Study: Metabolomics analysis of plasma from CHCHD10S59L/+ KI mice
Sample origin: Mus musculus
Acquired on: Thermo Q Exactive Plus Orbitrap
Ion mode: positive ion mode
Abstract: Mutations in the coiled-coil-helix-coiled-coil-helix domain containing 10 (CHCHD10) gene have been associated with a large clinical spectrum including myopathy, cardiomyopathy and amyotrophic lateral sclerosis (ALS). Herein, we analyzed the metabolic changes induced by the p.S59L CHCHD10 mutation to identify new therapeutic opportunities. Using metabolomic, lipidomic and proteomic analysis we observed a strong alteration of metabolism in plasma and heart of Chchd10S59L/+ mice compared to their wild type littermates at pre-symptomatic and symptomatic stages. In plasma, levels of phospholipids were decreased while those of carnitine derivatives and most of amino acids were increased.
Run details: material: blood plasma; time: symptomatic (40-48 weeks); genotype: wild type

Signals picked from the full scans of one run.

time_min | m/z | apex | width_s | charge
3.75 | 106.087 | 1.5e6 | 49 | -
3.75 | 120.012 | 1.2e6 | 13 | -
3.76 | 88.076 | 1.4e6 | 7 | -
3.78 | 114.099 | 6.6e5 | 2 | -
3.78 | 114.079 | 1.3e6 | 3 | -
3.81 | 330.178 | 1.6e6 | 7 | -
3.81 | 114.054 | 9.6e5 | 5 | -
3.81 | 114.034 | 5.4e5 | 4 | -
3.84 | 112.076 | 9.1e5 | 14 | -
3.84 | 353.175 | 5.3e5 | 26 | 1
3.85 | 218.122 | 8.2e5 | 10 | -
3.87 | 145.050 | 9.2e5 | 16 | -
3.87 | 287.161 | 6.1e5 | 18 | -
3.88 | 199.108 | 7.9e5 | 10 | -
3.89 | 360.151 | 1.0e6 | 12 | -
3.89 | 233.096 | 6.3e5 | 19 | -
3.89 | 262.177 | 5.5e5 | 9 | 1
3.90 | 175.108 | 6.2e5 | 11 | -
3.90 | 365.107 | 1.5e6 | 15 | -
3.90 | 208.155 | 1.4e6 | 25 | 1
3.90 | 232.130 | 1.2e6 | 11 | -
3.90 | 127.039 | 6.5e5 | 15 | -
3.90 | 97.029 | 6.0e5 | 16 | -
3.90 | 410.266 | 5.2e5 | 13 | -
3.91 | 215.103 | 6.5e5 | 12 | -
3.93 | 222.098 | 2.8e6 | 14 | -
3.93 | 204.087 | 6.4e5 | 16 | -
3.94 | 144.066 | 1.8e6 | 41 | -
3.95 | 173.093 | 1.6e6 | 10 | -
3.96 | 104.108 | 5.2e5 | 13 | -
3.98 | 203.103 | 2.2e6 | 9 | 1
3.99 | 170.082 | 1.9e6 | 7 | 1
4.01 | 276.099 | 7.2e5 | 16 | -
4.04 | 400.344 | 5.8e5 | 16 | -
4.07 | 160.061 | 1.4e6 | 8 | 1
4.08 | 314.093 | 5.1e5 | 15 | -
4.10 | 271.202 | 1.0e6 | 23 | -
4.11 | 158.045 | 1.6e6 | 7 | 1
4.11 | 175.072 | 1.9e6 | 8 | -
4.11 | 86.061 | 1.6e6 | 11 | 1
4.11 | 272.259 | 5.8e5 | 15 | 1
4.12 | 214.119 | 1.5e6 | 10 | -
4.14 | 118.087 | 2.7e6 | 136 | -
4.14 | 219.098 | 1.7e6 | 7 | -
4.14 | 83.061 | 1.4e6 | 65 | -
4.15 | 316.188 | 2.8e6 | 8 | 1
4.16 | 323.164 | 7.9e5 | 16 | 1
4.17 | 160.108 | 1.4e6 | 16 | -
4.18 | 84.045 | 1.3e6 | 7 | -
4.18 | 211.069 | 1.1e6 | 5 | 1
4.18 | 181.080 | 1.5e6 | 9 | 1
4.18 | 129.066 | 6.0e5 | 7 | -
4.18 | 234.145 | 5.8e5 | 6 | -
4.19 | 225.106 | 1.1e6 | 6 | 1
4.19 | 383.176 | 1.1e6 | 4 | 1
4.19 | 172.061 | 3.6e6 | 7 | -
4.19 | 198.043 | 7.0e5 | 14 | -
4.19 | 148.043 | 5.7e5 | 24 | -
4.20 | 171.077 | 1.0e6 | 8 | 1
4.20 | 322.196 | 2.4e6 | 6 | 1
4.22 | 194.095 | 1.5e6 | 5 | -
4.22 | 291.127 | 5.3e5 | 10 | -
4.30 | 232.153 | 3.1e6 | 21 | 1
4.32 | 60.057 | 1.1e6 | 21 | -
4.33 | 74.072 | 1.3e6 | 10 | -
4.35 | 130.087 | 3.5e6 | 2 | -
4.36 | 214.090 | 6.6e5 | 13 | -
4.36 | 400.228 | 1.3e6 | 13 | 1
4.36 | 520.334 | 1.5e6 | 21 | 1
4.37 | 156.121 | 1.1e6 | 15 | -
4.37 | 120.075 | 1.4e6 | 12 | -
4.39 | 186.079 | 1.5e6 | 7 | -
4.39 | 367.143 | 1.5e6 | 5 | -
4.40 | 184.116 | 1.4e6 | 16 | -
4.40 | 205.090 | 1.2e6 | 6 | 1
4.40 | 74.072 | 1.2e6 | 9 | -
4.40 | 186.095 | 6.2e5 | 13 | -
4.42 | 193.087 | 9.6e5 | 9 | -
4.43 | 70.066 | 2.3e6 | 18 | 1
4.43 | 112.087 | 1.4e6 | 14 | -
4.44 | 161.101 | 5.2e5 | 11 | -
4.44 | 163.057 | 1.6e6 | 8 | -
4.44 | 311.143 | 7.2e5 | 5 | -
4.44 | 162.056 | 5.5e5 | 8 | -
4.46 | 100.056 | 7.4e5 | 9 | -
4.48 | 112.088 | 1.2e6 | 6 | -
4.48 | 335.181 | 6.0e5 | 7 | -
4.49 | 242.066 | 2.0e6 | 6 | -
4.49 | 321.076 | 1.5e6 | 9 | -
4.49 | 714.146 | 1.3e6 | 2 | 1
4.49 | 713.145 | 6.8e5 | 2 | -
4.49 | 241.065 | 6.1e5 | 7 | -
4.49 | 583.122 | 5.9e5 | 2 | 1
4.49 | 452.099 | 5.5e5 | 3 | -
4.49 | 164.126 | 5.4e5 | 20 | -
4.49 | 220.092 | 7.8e5 | 16 | -
4.50 | 190.052 | 1.4e6 | 14 | -
4.50 | 465.597 | 5.6e5 | 2 | 2
4.51 | 531.108 | 2.7e6 | 3 | 1
4.51 | 662.132 | 1.7e6 | 3 | 1
4.51 | 791.154 | 1.0e6 | 3 | -
4.51 | 530.108 | 9.1e5 | 3 | 2
4.51 | 661.131 | 8.2e5 | 3 | -
4.51 | 402.081 | 5.6e5 | 4 | -
4.51 | 399.084 | 1.5e6 | 5 | -
4.51 | 399.585 | 1.3e6 | 3 | 1
4.52 | 287.072 | 6.4e5 | 17 | -
4.52 | 401.083 | 7.1e5 | 4 | 2
4.53 | 397.081 | 1.1e6 | 5 | 2
4.53 | 528.104 | 7.7e5 | 3 | 2
4.53 | 122.097 | 2.3e6 | 18 | -
4.53 | 178.064 | 1.6e6 | 16 | -
4.53 | 787.148 | 1.5e6 | 5 | 1
4.53 | 70.066 | 1.4e6 | 2 | -
4.53 | 268.061 | 1.2e6 | 20 | -
4.53 | 155.048 | 8.9e5 | 22 | -
4.53 | 786.147 | 7.0e5 | 4 | -
4.53 | 329.173 | 5.4e5 | 6 | -
4.53 | 137.038 | 3.7e6 | 22 | -
4.53 | 781.139 | 1.1e6 | 13 | 1
4.54 | 61.041 | 1.8e6 | 3 | -
4.54 | 525.100 | 1.6e6 | 9 | 1
4.54 | 656.124 | 1.0e6 | 3 | 1
4.55 | 522.096 | 6.1e5 | 15 | -
4.56 | 349.133 | 1.8e6 | 19 | -
4.56 | 262.053 | 1.5e6 | 21 | -
4.56 | 126.037 | 1.4e6 | 5 | -
4.56 | 393.076 | 1.3e6 | 19 | -
4.56 | 89.069 | 8.8e5 | 21 | -
4.56 | 126.059 | 7.2e5 | 6 | -
4.56 | 396.072 | 6.3e5 | 18 | -
4.56 | 102.092 | 5.6e5 | 36 | -
4.56 | 174.060 | 6.0e5 | 21 | -
4.57 | 106.087 | 1.4e6 | 5 | -
4.57 | 650.116 | 1.1e6 | 17 | -
4.57 | 140.034 | 1.1e6 | 21 | -
4.57 | 387.068 | 2.2e6 | 20 | -
4.57 | 389.072 | 1.0e6 | 20 | -
4.57 | 131.030 | 2.6e6 | 25 | -
4.57 | 390.064 | 1.7e6 | 20 | -
4.57 | 516.088 | 8.0e5 | 19 | -
4.57 | 456.585 | 6.3e5 | 6 | 2
4.57 | 139.042 | 5.7e5 | 20 | -
4.57 | 115.004 | 5.2e5 | 5 | -
4.59 | 385.065 | 8.4e5 | 19 | -
4.60 | 61.041 | 1.6e6 | 3 | -
4.60 | 125.985 | 8.1e5 | 3 | -
4.61 | 513.084 | 3.1e6 | 20 | -
4.61 | 128.027 | 1.8e6 | 26 | -
4.61 | 70.066 | 1.4e6 | 6 | -
4.61 | 572.587 | 1.1e6 | 21 | -
4.61 | 447.572 | 2.4e6 | 19 | -
4.61 | 769.123 | 1.3e6 | 19 | 1
4.61 | 453.580 | 9.4e5 | 16 | 2
4.61 | 450.076 | 5.6e5 | 17 | -
4.61 | 391.073 | 6.6e5 | 15 | 1
4.62 | 447.072 | 6.6e5 | 18 | -
4.62 | 127.022 | 2.3e6 | 27 | -
4.62 | 281.064 | 9.3e5 | 20 | -
4.62 | 175.053 | 5.5e5 | 19 | -
4.63 | 167.049 | 3.6e6 | 29 | -
4.63 | 381.060 | 2.8e6 | 22 | -
4.63 | 125.986 | 7.3e5 | 2 | -
4.63 | 448.072 | 6.6e5 | 20 | -
4.63 | 502.070 | 5.4e5 | 21 | -
4.64 | 519.092 | 2.4e6 | 19 | -
4.64 | 172.056 | 8.8e5 | 24 | -
4.65 | 639.099 | 7.8e5 | 19 | -
4.65 | 514.083 | 6.5e5 | 19 | -
4.66 | 122.097 | 2.2e6 | 6 | -
4.66 | 61.041 | 1.7e6 | 1 | -
4.66 | 102.092 | 5.1e5 | 20 | -
4.66 | 644.107 | 1.4e6 | 19 | 1
4.66 | 775.131 | 1.1e6 | 19 | 1
4.67 | 259.041 | 8.6e5 | 23 | -
4.68 | 126.037 | 1.7e6 | 6 | -
4.68 | 581.600 | 5.1e5 | 15 | -
4.69 | 126.008 | 1.6e6 | 6 | -
4.69 | 61.041 | 1.6e6 | 2 | -
4.69 | 253.033 | 1.5e6 | 22 | -
4.69 | 126.059 | 8.2e5 | 6 | -
4.69 | 168.044 | 5.9e5 | 20 | -
4.69 | 110.008 | 5.1e5 | 24 | -
4.69 | 573.586 | 5.1e5 | 20 | 1
4.69 | 118.087 | 2.2e6 | 2 | -
4.69 | 265.049 | 9.2e5 | 20 | -
4.70 | 134.026 | 1.5e6 | 23 | -
4.70 | 115.004 | 6.6e5 | 7 | -
4.72 | 763.115 | 1.9e6 | 22 | 1
4.72 | 448.570 | 1.0e6 | 19 | -
4.72 | 509.071 | 9.9e5 | 20 | -
4.72 | 575.591 | 7.9e5 | 13 | -
4.72 | 451.574 | 6.3e5 | 17 | -
4.72 | 512.083 | 5.7e5 | 16 | -
4.72 | 759.103 | 1.4e6 | 20 | -
4.73 | 640.095 | 5.7e5 | 13 | -
4.74 | 118.087 | 2.1e6 | 1 | -
4.74 | 628.079 | 5.0e5 | 20 | -
4.74 | 383.064 | 2.3e6 | 23 | -
4.74 | 450.576 | 2.0e6 | 18 | -
4.74 | 751.098 | 5.2e5 | 19 | -
4.75 | 641.103 | 6.4e5 | 15 | -
4.75 | 444.067 | 5.3e5 | 6 | -
4.75 | 501.067 | 3.9e6 | 22 | -
4.75 | 106.087 | 1.4e6 | 5 | -
4.75 | 70.066 | 1.4e6 | 3 | -
4.75 | 510.080 | 1.3e6 | 18 | -
4.75 | 445.566 | 9.7e5 | 19 | -
4.76 | 765.111 | 6.9e5 | 22 | -
4.76 | 127.019 | 1.2e6 | 25 | -
4.76 | 133.034 | 7.1e5 | 23 | -
4.77 | 634.087 | 9.6e5 | 18 | -
4.77 | 518.091 | 5.6e5 | 19 | -
4.77 | 697.603 | 5.1e5 | 16 | 1
4.78 | 444.568 | 2.9e6 | 19 | 2
4.78 | 638.099 | 2.4e6 | 20 | -
4.78 | 376.052 | 2.3e6 | 21 | -
4.78 | 626.083 | 2.0e6 | 20 | -
4.78 | 633.091 | 1.0e6 | 19 | -
4.78 | 635.095 | 9.8e5 | 18 | 1
4.78 | 256.044 | 9.0e5 | 22 | -
4.78 | 503.062 | 7.4e5 | 21 | -
4.78 | 570.582 | 6.5e5 | 19 | 2
4.79 | 198.088 | 9.5e5 | 10 | -
4.80 | 694.599 | 5.2e5 | 8 | -
4.80 | 106.087 | 1.6e6 | 3 | -
4.80 | 126.037 | 1.4e6 | 3 | -
4.80 | 578.596 | 6.1e5 | 9 | -
4.81 | 61.041 | 1.8e6 | 6 | -
4.81 | 569.583 | 1.3e6 | 20 | 2
4.81 | 758.108 | 1.1e6 | 20 | -
4.82 | 126.060 | 8.2e5 | 4 | -
4.82 | 760.109 | 5.5e5 | 19 | -
4.82 | 224.122 | 3.1e6 | 11 | -
4.82 | 70.066 | 1.2e6 | 2 | -
4.83 | 125.984 | 6.3e5 | 2 | -
4.84 | 125.985 | 8.0e5 | 1 | -
4.85 | 126.061 | 7.3e5 | 2 | -
4.85 | 146.081 | 3.5e6 | 19 | -
4.85 | 61.041 | 1.7e6 | 4 | -
4.85 | 83.061 | 1.2e6 | 2 | -
4.88 | 140.082 | 5.7e5 | 24 | -
4.89 | 126.007 | 1.3e6 | 5 | -
4.90 | 125.985 | 6.0e5 | 3 | -
4.92 | 146.081 | 3.4e6 | 2 | -
4.92 | 311.143 | 1.4e6 | 3 | 1
4.93 | 122.097 | 2.4e6 | 67 | -
4.93 | 787.148 | 9.5e5 | 4 | 1
4.93 | 525.100 | 9.1e5 | 4 | 1
4.93 | 781.140 | 7.1e5 | 5 | 1
4.93 | 125.986 | 5.3e5 | 4 | -
4.94 | 348.149 | 2.2e6 | 6 | 1
4.94 | 400.085 | 1.8e6 | 4 | -
4.94 | 793.156 | 1.6e6 | 3 | 1
4.94 | 792.155 | 8.1e5 | 3 | -
4.94 | 656.124 | 6.0e5 | 4 | 1
4.94 | 399.084 | 5.8e5 | 5 | 2
4.94 | 61.041 | 1.7e6 | 43 | -
4.94 | 531.108 | 6.2e5 | 3 | 1
4.94 | 242.066 | 5.3e5 | 4 | -
4.95 | 126.037 | 9.5e5 | 4 | -
4.98 | 83.061 | 1.6e6 | 9 | -
5.00 | 339.156 | 2.0e6 | 12 | 1
5.01 | 230.093 | 7.4e5 | 12 | -
5.03 | 346.224 | 9.3e5 | 15 | -
5.03 | 321.128 | 9.0e5 | 30 | 1
5.04 | 106.087 | 1.6e6 | 58 | -
5.04 | 222.055 | 6.5e5 | 15 | -
5.04 | 72.082 | 6.4e5 | 15 | -
5.04 | 564.361 | 1.3e6 | 17 | -
5.04 | 174.149 | 2.2e6 | 30 | 1
5.05 | 297.182 | 8.6e5 | 20 | 1
5.06 | 158.154 | 1.8e6 | 34 | -
5.06 | 242.176 | 1.1e6 | 12 | -
5.06 | 209.096 | 1.1e6 | 12 | -
5.06 | 126.037 | 5.9e5 | 6 | -
5.08 | 128.082 | 7.4e5 | 6 | -
5.08 | 86.061 | 7.9e5 | 53 | -
5.09 | 102.128 | 1.3e6 | 17 | 1
5.11 | 147.096 | 2.7e6 | 22 | -
5.11 | 147.090 | 5.7e5 | 20 | -
5.12 | 111.056 | 1.6e6 | 26 | 1
5.12 | 72.082 | 6.2e5 | 3 | -
5.13 | 188.129 | 1.4e6 | 16 | -
5.14 | 142.123 | 8.0e5 | 15 | -
5.16 | 128.071 | 1.7e6 | 69 | -
5.16 | 128.082 | 8.3e5 | 17 | -
5.17 | 83.061 | 1.7e6 | 39 | -
5.19 | 275.143 | 2.1e6 | 20 | 1
5.21 | 272.136 | 1.2e6 | 27 | -
5.26 | 98.097 | 6.1e5 | 26 | -
5.27 | 100.076 | 6.3e5 | 24 | -
5.31 | 114.067 | 3.4e6 | 47 | 1
5.31 | 281.187 | 1.2e6 | 20 | -
5.31 | 305.135 | 6.0e5 | 3 | -
5.31 | 173.093 | 5.8e5 | 3 | -
5.31 | 189.087 | 5.3e5 | 2 | -
5.33 | 242.150 | 1.7e6 | 17 | 1
5.34 | 114.092 | 6.4e5 | 132 | -
5.34 | 160.108 | 1.4e6 | 18 | -
5.34 | 111.056 | 1.1e6 | 2 | -
5.34 | 456.333 | 7.0e5 | 30 | -
5.38 | 111.056 | 1.0e6 | 11 | -
5.39 | 204.124 | 7.4e5 | 18 | -
5.41 | 88.076 | 1.9e6 | 117 | -
5.41 | 116.108 | 7.6e5 | 30 | -
5.42 | 74.061 | 3.3e6 | 22 | 1
5.43 | 271.202 | 6.6e5 | 33 | -
5.48 | 202.144 | 7.1e5 | 14 | 1
5.48 | 130.159 | 6.0e5 | 45 | -
5.51 | 179.111 | 1.0e6 | 60 | -
5.52 | 172.097 | 2.0e6 | 13 | -
5.53 | 190.144 | 5.3e5 | 13 | -
5.54 | 102.092 | 5.6e5 | 40 | -
5.54 | 321.218 | 9.7e5 | 14 | -
5.55 | 171.150 | 7.7e5 | 39 | -
5.55 | 147.048 | 6.2e5 | 11 | -
5.56 | 142.087 | 1.8e6 | 10 | -
5.58 | 226.144 | 3.2e6 | 30 | 1
5.58 | 315.229 | 2.4e6 | 8 | -
5.58 | 72.082 | 8.9e5 | 29 | -
5.58 | 202.094 | 7.6e5 | 13 | -
5.59 | 172.120 | 9.1e5 | 14 | -
5.59 | 160.098 | 5.2e5 | 3 | -
5.60 | 176.092 | 2.0e6 | 193 | -
5.60 | 86.097 | 1.8e6 | 29 | -
5.60 | 209.118 | 5.6e5 | 34 | -
5.61 | 348.149 | 1.1e6 | 5 | 1
5.61 | 118.087 | 2.9e6 | 51 | -
5.61 | 191.107 | 2.1e6 | 30 | -
5.61 | 323.146 | 9.0e5 | 6 | 1
5.61 | 127.051 | 7.3e5 | 6 | -
5.61 | 345.240 | 6.5e5 | 13 | -
5.61 | 402.240 | 5.9e5 | 7 | 1
5.61 | 136.112 | 5.4e5 | 101 | 1
5.62 | 116.071 | 2.9e6 | 73 | -
5.62 | 335.198 | 8.8e5 | 4 | 1
5.62 | 243.171 | 5.7e5 | 12 | -
5.62 | 246.134 | 5.8e5 | 5 | -
5.62 | 162.076 | 3.6e6 | 18 | -
5.62 | 159.092 | 3.0e6 | 10 | -
5.62 | 144.081 | 2.9e6 | 10 | 1
5.62 | 174.124 | 2.5e6 | 17 | -
5.62 | 467.189 | 1.3e6 | 9 | 1
5.62 | 170.060 | 1.3e6 | 10 | 1
5.62 | 363.229 | 7.9e5 | 5 | -
5.62 | 305.135 | 7.5e5 | 6 | -
5.62 | 180.087 | 5.5e5 | 23 | -
5.62 | 314.197 | 5.2e5 | 4 | 1
5.63 | 132.081 | 1.5e6 | 10 | -
5.63 | 157.076 | 7.2e5 | 10 | -
5.63 | 209.093 | 5.9e5 | 9 | -
5.63 | 321.128 | 1.4e6 | 9 | 1
5.63 | 149.101 | 5.8e5 | 46 | -
5.64 | 227.080 | 3.3e6 | 2 | 1
5.64 | 337.211 | 8.0e5 | 2 | 1
5.64 | 245.075 | 9.9e5 | 4 | -
5.64 | 367.222 | 6.9e5 | 2 | 1
5.65 | 309.216 | 3.0e6 | 2 | 1
5.66 | 608.387 | 1.3e6 | 7 | -
5.67 | 194.115 | 2.3e6 | 6 | 1
5.67 | 475.134 | 1.2e6 | 5 | -
5.67 | 249.130 | 6.6e5 | 10 | -
5.67 | 136.049 | 6.1e5 | 6 | -
5.70 | 543.122 | 1.1e6 | 4 | 1
5.70 | 181.009 | 8.9e5 | 7 | -
5.70 | 176.066 | 1.1e6 | 11 | -
5.71 | 74.097 | 8.2e5 | 4 | -
5.71 | 83.061 | 1.3e6 | 3 | -
5.72 | 80.949 | 1.2e6 | 3 | -
5.72 | 61.041 | 1.1e6 | 1 | -
5.72 | 613.343 | 5.8e5 | 5 | 1
5.73 | 158.118 | 1.3e6 | 10 | -
5.73 | 169.986 | 3.7e6 | 10 | -
5.73 | 211.070 | 2.4e6 | 2 | 1
5.73 | 83.061 | 1.2e6 | 5 | -
5.73 | 82.946 | 6.6e5 | 5 | -
5.73 | 237.974 | 5.1e5 | 5 | -
5.74 | 146.060 | 3.1e6 | 3 | -
5.74 | 453.025 | 3.1e6 | 7 | -
5.74 | 61.041 | 1.2e6 | 3 | -
5.74 | 792.964 | 9.0e5 | 6 | -
5.75 | 521.012 | 2.5e6 | 7 | 1
5.75 | 386.041 | 1.9e6 | 7 | -
5.75 | 305.961 | 1.3e6 | 10 | -
5.75 | 144.081 | 1.2e6 | 2 | -
5.75 | 724.976 | 1.0e6 | 5 | 1
5.75 | 454.028 | 5.2e5 | 6 | 1
5.75 | 589.000 | 2.1e6 | 6 | -
5.76 | 656.988 | 1.6e6 | 6 | 1
5.76 | 781.909 | 5.3e5 | 4 | -
5.78 | 61.041 | 9.8e5 | 2 | -
5.80 | 128.071 | 1.0e6 | 3 | -
5.81 | 226.862 | 6.4e5 | 5 | -
5.82 | 226.988 | 1.1e6 | 4 | -
5.84 | 128.071 | 7.7e5 | 1 | -
5.84 | 191.082 | 5.1e5 | 8 | -
5.85 | 227.041 | 7.8e5 | 4 | -
5.85 | 345.128 | 5.3e5 | 8 | -
5.85 | 363.138 | 5.3e5 | 6 | -
